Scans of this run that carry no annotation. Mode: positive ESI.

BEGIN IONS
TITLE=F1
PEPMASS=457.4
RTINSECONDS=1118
457.4 100
455.3 18
360.3 11
361.3 6
122.1 4
450.9 3
440.4 3
393.2 2
237.5 2
441.6 2
END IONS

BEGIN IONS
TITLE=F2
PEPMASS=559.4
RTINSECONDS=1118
559.4 100
559.1 67
217.1 7
557.4 6
173.1 6
518.9 5
556.3 5
223.1 5
473.1 5
501.4 5
END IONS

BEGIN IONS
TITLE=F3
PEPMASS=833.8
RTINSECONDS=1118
833.8 100
360.3 24
421.4 19
461.4 18
218.9 16
430.9 15
498.9 13
159.0 12
422.4 12
362.9 11
END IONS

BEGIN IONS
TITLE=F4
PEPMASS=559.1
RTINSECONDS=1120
559.1 100
559.4 64
557.4 6
332.7 4
182.6 4
415.3 4
559.0 4
559.5 4
199.8 4
242.9 4
END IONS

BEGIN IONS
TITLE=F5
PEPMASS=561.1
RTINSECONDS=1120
559.1 100
559.4 58
561.1 41
561.4 9
227.0 6
543.5 4
281.3 4
559.6 4
305.0 4
427.4 3
END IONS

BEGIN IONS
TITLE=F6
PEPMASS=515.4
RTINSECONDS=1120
515.4 100
513.4 9
513.4 9
498.1 7
330.8 7
473.8 7
512.8 7
515.2 6
406.3 6
162.9 6
END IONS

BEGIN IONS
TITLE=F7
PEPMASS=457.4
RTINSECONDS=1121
457.3 100
455.3 24
360.3 8
457.4 4
269.1 3
388.3 3
244.2 3
439.4 3
272.3 3
393.2 3
END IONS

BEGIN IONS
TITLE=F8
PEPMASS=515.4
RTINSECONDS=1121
515.4 100
513.4 11
469.3 9
513.4 8
515.5 7
121.0 7
513.5 7
156.5 7
458.7 6
512.8 5
END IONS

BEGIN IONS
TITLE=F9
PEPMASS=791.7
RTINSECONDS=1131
791.7 100
791.5 5
789.7 4
791.5 4
221.2 3
539.4 3
362.9 3
592.8 3
630.6 3
161.0 3
END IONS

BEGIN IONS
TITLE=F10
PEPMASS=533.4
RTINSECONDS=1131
533.3 100
531.4 33
531.4 23
530.4 13
371.2 12
430.9 12
337.2 11
357.1 11
508.7 11
533.0 11
END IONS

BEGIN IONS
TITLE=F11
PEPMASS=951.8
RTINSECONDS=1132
951.8 100
227.0 20
430.9 12
540.4 11
947.8 11
948.8 10
197.0 10
369.2 10
951.5 10
321.3 9
END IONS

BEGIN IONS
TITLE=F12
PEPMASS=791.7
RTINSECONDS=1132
791.7 100
539.4 4
791.4 4
226.9 3
379.3 3
791.5 3
789.8 3
789.7 3
783.5 3
357.1 3
END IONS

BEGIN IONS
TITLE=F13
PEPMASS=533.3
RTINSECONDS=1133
533.3 100
227.0 17
513.4 14
530.4 11
531.5 11
533.1 11
177.0 10
498.9 10
266.0 10
531.5 10
END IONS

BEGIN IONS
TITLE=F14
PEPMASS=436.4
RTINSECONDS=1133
357.4 100
301.3 27
359.4 21
358.4 20
367.3 17
371.2 16
339.3 14
301.0 14
322.5 13
254.4 12
END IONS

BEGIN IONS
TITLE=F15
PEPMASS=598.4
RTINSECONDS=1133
598.4 100
227.0 29
598.5 15
248.3 13
294.9 11
353.1 10
376.2 10
241.2 10
381.8 10
429.0 10
END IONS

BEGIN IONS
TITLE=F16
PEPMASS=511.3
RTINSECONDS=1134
511.3 100
511.4 24
227.0 17
509.3 16
274.5 15
188.1 13
306.9 13
377.2 13
469.3 13
355.0 12
END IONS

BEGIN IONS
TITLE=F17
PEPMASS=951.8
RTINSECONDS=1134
951.8 100
949.8 20
430.9 16
846.7 16
321.3 16
427.3 12
159.0 12
651.9 12
111.1 11
362.9 10
END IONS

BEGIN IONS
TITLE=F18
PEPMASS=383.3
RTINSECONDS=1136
383.3 100
212.1 11
346.3 9
158.2 9
170.1 9
381.2 9
145.1 9
227.0 9
300.9 8
283.9 8
END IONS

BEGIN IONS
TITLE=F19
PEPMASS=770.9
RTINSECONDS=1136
226.9 100
159.0 34
362.9 26
430.9 19
498.9 19
431.9 17
566.9 16
634.9 15
768.5 14
266.0 13
END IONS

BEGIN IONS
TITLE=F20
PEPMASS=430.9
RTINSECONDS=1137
226.9 100
428.3 15
429.3 14
161.0 10
428.2 10
125.3 10
295.0 10
430.8 9
199.9 9
90.4 9
END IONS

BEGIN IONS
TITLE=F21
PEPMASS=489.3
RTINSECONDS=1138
489.3 100
159.0 14
487.3 11
489.4 11
159.4 8
459.4 8
423.3 8
373.7 8
314.2 7
453.8 7
END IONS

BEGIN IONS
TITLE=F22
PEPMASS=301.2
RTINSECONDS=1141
301.2 100
301.1 14
133.1 6
283.2 5
258.2 3
299.2 3
73.0 3
100.1 2
299.2 2
279.8 2
END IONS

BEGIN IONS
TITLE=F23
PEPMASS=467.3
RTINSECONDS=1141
467.3 100
464.3 26
467.4 18
465.4 12
427.3 11
465.3 10
149.1 10
266.0 9
159.0 8
377.4 8
END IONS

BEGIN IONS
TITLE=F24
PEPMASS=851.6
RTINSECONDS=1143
851.6 100
301.2 20
851.7 16
580.5 14
429.1 14
371.2 13
848.8 13
226.9 12
849.8 12
283.0 12
END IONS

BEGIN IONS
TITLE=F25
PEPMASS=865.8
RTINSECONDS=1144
865.7 100
863.8 33
453.3 24
159.0 23
734.5 17
775.7 17
227.0 16
863.7 16
810.7 16
865.6 15
END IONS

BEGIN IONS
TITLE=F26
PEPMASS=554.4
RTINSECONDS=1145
554.4 100
301.2 14
552.0 13
554.3 11
310.0 11
357.1 10
358.7 10
543.9 10
217.1 10
483.3 9
END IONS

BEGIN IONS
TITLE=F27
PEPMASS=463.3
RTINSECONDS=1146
463.3 100
463.4 20
461.3 18
393.2 13
463.2 11
460.8 11
461.4 11
244.3 10
351.7 10
284.7 9
END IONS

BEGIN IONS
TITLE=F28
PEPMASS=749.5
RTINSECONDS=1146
749.5 100
221.2 12
615.6 12
747.7 11
226.9 10
553.2 10
746.7 9
123.1 9
610.7 9
338.3 9
END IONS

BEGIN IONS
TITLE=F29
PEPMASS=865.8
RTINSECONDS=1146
865.7 100
863.7 73
226.9 43
179.0 38
456.8 31
454.3 26
613.4 24
615.5 23
453.3 22
159.0 21
END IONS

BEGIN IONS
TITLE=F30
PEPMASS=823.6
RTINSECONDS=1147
823.6 100
823.7 37
821.7 10
217.1 9
296.1 6
362.9 6
821.8 6
823.5 6
226.9 6
180.0 6
END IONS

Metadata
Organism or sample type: Peltigera hymenina (lichen)
Instrument: maXis
Method: UHPLC C18, Maxis Q-TOF, positive ESI
Extract: 50:50 acetonitrile/water
Material: lichen surface scrape
Project: Peltigera sp Lichen Average Surface Scrape
